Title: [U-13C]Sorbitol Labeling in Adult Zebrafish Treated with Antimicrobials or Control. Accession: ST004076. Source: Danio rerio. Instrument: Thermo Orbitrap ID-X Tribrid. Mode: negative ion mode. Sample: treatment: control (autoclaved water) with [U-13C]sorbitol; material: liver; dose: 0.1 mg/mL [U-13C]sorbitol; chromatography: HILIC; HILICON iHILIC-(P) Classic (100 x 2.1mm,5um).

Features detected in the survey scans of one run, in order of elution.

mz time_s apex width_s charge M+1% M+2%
70.946 453 3.6e3 11 - - -
130.958 453 3.2e3 5 - - -
162.840 454 3.4e3 18 - - -
215.037 454 1.9e4 8 - - -
217.034 454 8.9e3 8 - - -
173.094 454 5.6e3 7 - - -
215.021 454 4.6e3 4 - - -
135.030 455 5.5e4 11 - - -
187.061 455 1.0e4 11 - - -
217.036 455 9.7e3 19 - - -
283.266 455 3.7e3 8 - - -
162.839 456 8.6e3 25 - - -
374.086 456 3.1e3 15 - - -
218.033 456 2.9e4 18 - - -
215.039 456 2.1e4 13 - - -
173.093 456 9.1e3 8 - - -
103.041 456 6.2e3 4 - - -
167.013 456 3.5e3 11 - - -
179.060 457 1.0e4 9 - - -
116.973 457 4.5e3 8 - - -
338.109 457 4.0e3 15 - - -
218.042 457 3.9e3 15 - - -
71.014 457 8.5e4 5 - - -
87.009 458 2.6e4 11 - - -
246.057 458 3.1e3 35 - - -
71.014 459 8.6e4 2 - - -
240.083 459 5.9e3 15 - - -
219.034 459 4.4e3 13 - - -
160.843 459 3.2e3 10 - - -
173.423 459 3.0e3 7 - - -
98.967 459 7.0e3 3 - - -
144.038 459 4.2e3 8 - - -
118.993 459 4.0e3 8 - - -
116.972 460 8.6e3 27 - - -
85.029 460 6.0e3 16 - - -
125.024 460 4.7e3 10 - - -
95.014 460 3.3e3 11 - - -
71.014 460 8.6e4 5 - - -
180.060 460 5.3e4 10 1 11 -
217.036 461 9.1e3 13 - - -
195.812 461 6.3e3 6 - - -
132.869 461 3.7e3 4 - - -
160.842 462 8.2e3 30 - - -
215.041 462 8.1e3 11 - - -
217.024 462 4.6e3 5 - - -
179.061 462 1.1e4 11 - - -
179.062 462 7.4e3 8 - - -
162.049 462 4.5e3 12 - - -
75.009 462 3.7e3 11 - - -
179.064 462 3.7e3 11 - - -
96.970 463 8.5e4 8 - - -
293.178 463 4.5e3 8 - - -
146.025 463 3.1e3 2 - - -
173.011 463 3.9e3 10 - - -
99.009 464 5.0e3 8 - - -
132.030 464 4.7e3 11 - - -
169.835 465 5.1e3 8 - - -
209.950 465 3.6e3 6 - - -
167.836 465 6.6e3 8 - - -
99.009 465 3.8e3 5 - - -
173.056 465 3.7e3 7 - - -
120.038 466 1.6e4 10 - - -
191.019 466 8.4e3 10 - - -
209.949 466 6.7e3 5 - - -
169.834 466 6.7e3 7 - - -
248.975 466 3.5e3 13 - - -
171.831 466 3.5e3 5 - - -
167.838 466 3.2e3 4 - - -
136.863 466 5.2e3 7 - - -
152.883 466 4.0e3 4 - - -
170.833 466 3.6e3 9 - - -
96.922 466 3.0e3 9 - - -
213.018 467 4.0e3 5 - - -
243.011 467 3.4e3 22 - - -
156.998 467 3.3e3 6 - - -
242.052 468 7.4e4 10 1 4 -
191.021 468 4.2e3 6 - - -
142.998 468 3.1e3 10 - - -
174.957 468 2.8e4 37 - - -
132.868 468 2.3e4 15 - - -
130.062 468 1.9e4 2 - - -
129.019 468 9.2e3 10 - - -
134.865 468 8.7e3 7 - - -
213.017 468 5.3e3 10 - - -
162.982 469 3.6e4 10 1 3 -
119.947 469 2.0e4 5 - - -
121.944 469 4.3e3 7 - - -
125.900 469 6.5e4 17 - - -
254.015 469 2.5e4 7 1 6 -
87.003 469 3.2e3 12 - - -
221.066 469 3.1e3 2 - - -
146.966 470 7.1e4 5 - - -
116.928 470 3.0e3 8 - - -
68.996 471 3.5e4 26 - - -
103.040 471 2.7e4 38 - - -
124.040 471 3.6e3 31 - - -
136.863 471 3.5e3 7 - - -
98.025 471 3.1e3 31 - - -
87.004 471 3.1e3 3 - - -
121.039 471 3.1e3 12 - - -
168.078 471 2.3e4 7 - - -
130.051 471 1.8e4 6 1 5 -
99.009 471 3.7e3 8 - - -
188.022 471 3.1e3 9 - - -
144.066 471 3.1e3 8 - - -
96.976 471 3.0e3 3 - - -
166.039 472 1.0e4 10 - - -
188.021 472 4.8e3 7 - - -
75.009 472 3.2e3 3 - - -
173.423 472 3.0e3 19 - - -
297.109 473 6.4e3 8 - - -
310.126 474 3.6e3 8 - - -
128.036 474 3.5e3 4 - - -
123.903 474 9.9e4 4 - - -
212.067 476 7.1e3 10 1 14 -
112.052 476 2.5e4 11 - - -
142.021 476 3.0e3 7 - - -
131.066 477 5.7e4 8 1 2 -
261.132 477 1.8e4 6 1 11 -
392.202 477 6.5e3 8 - - -
165.041 477 2.0e4 4 - - -
114.937 478 1.1e4 2 - - -
283.114 478 9.2e3 11 1 11 -
212.065 479 1.0e4 13 - - -
155.004 479 3.0e3 3 - - -
116.935 479 3.6e3 7 - - -
156.998 479 3.1e3 13 - - -
88.043 480 8.2e3 15 - - -
156.992 480 4.5e3 7 - - -
101.025 480 4.2e3 7 - - -
165.041 481 3.0e4 5 - - -
94.981 482 2.6e4 8 - - -
136.863 482 3.9e3 7 - - -
83.025 482 1.3e4 16 - - -
121.029 482 4.7e3 22 - - -
179.046 482 3.2e3 10 - - -
162.982 483 2.8e4 22 - - -
215.040 483 3.2e3 8 - - -
120.038 483 1.7e4 8 - - -
236.005 483 4.3e3 17 - - -
99.020 484 3.0e3 11 - - -
146.966 485 4.9e4 16 - - -
254.015 485 2.5e4 17 1 6 -
141.020 485 1.1e4 8 - - -
119.037 485 1.1e4 11 - - -
135.032 485 4.2e3 8 - - -
74.025 486 6.4e4 4 - - -
130.087 486 1.8e4 24 - - -
75.009 487 1.1e4 18 - - -
136.863 488 4.5e3 5 - - -
156.992 488 3.5e3 7 - - -
89.025 488 1.0e5 12 - - -
203.029 488 5.6e3 7 - - -
157.125 488 3.8e3 7 - - -
165.042 488 3.3e3 4 - - -
141.014 488 3.3e3 5 - - -
73.030 489 1.8e4 4 1 3 4
242.080 489 1.7e4 10 1 8 -
292.072 489 3.7e3 10 - - -
119.054 489 6.9e4 8 - - -
375.154 489 7.6e3 7 1 16 -
149.945 489 4.1e3 18 - - -
176.009 489 3.9e3 11 - - -
121.031 489 3.4e3 5 - - -
203.051 490 9.3e3 6 - - -
259.093 490 3.2e3 4 - - -
455.098 490 3.2e3 9 - - -
114.936 491 3.8e4 11 - - -
127.897 491 1.0e4 21 - - -
319.091 491 4.7e3 9 - - -
203.048 491 4.0e3 8 - - -
125.900 491 1.0e5 19 - - -
147.030 491 1.2e4 38 1 6 -
147.946 491 9.9e3 20 - - -
116.934 491 9.0e3 21 - - -
200.054 491 8.9e3 11 - - -
167.023 491 5.8e3 2 - - -
259.091 491 5.5e3 7 - - -
203.030 491 4.9e3 10 - - -
344.096 491 3.9e3 9 - - -
141.020 492 5.9e3 13 - - -
96.970 492 3.5e3 10 - - -
173.424 492 3.1e3 19 - - -
203.059 492 2.9e4 5 1 8 -
112.052 492 5.8e3 6 - - -
136.863 492 5.2e3 5 - - -
118.056 492 3.9e3 7 - - -
145.014 492 3.4e3 11 - - -
248.975 492 3.1e3 18 - - -
317.049 493 3.7e3 13 - - -
87.009 493 3.1e3 8 - - -
153.019 493 3.0e3 11 - - -
226.998 494 6.2e3 12 - - -
288.034 494 1.6e4 8 - - -
130.062 494 1.1e4 4 - - -
108.013 494 8.8e3 3 - - -
205.062 494 8.0e3 13 1 22 -
75.009 495 5.2e3 4 - - -
147.948 495 5.1e3 16 - - -
270.104 495 4.1e3 6 - - -
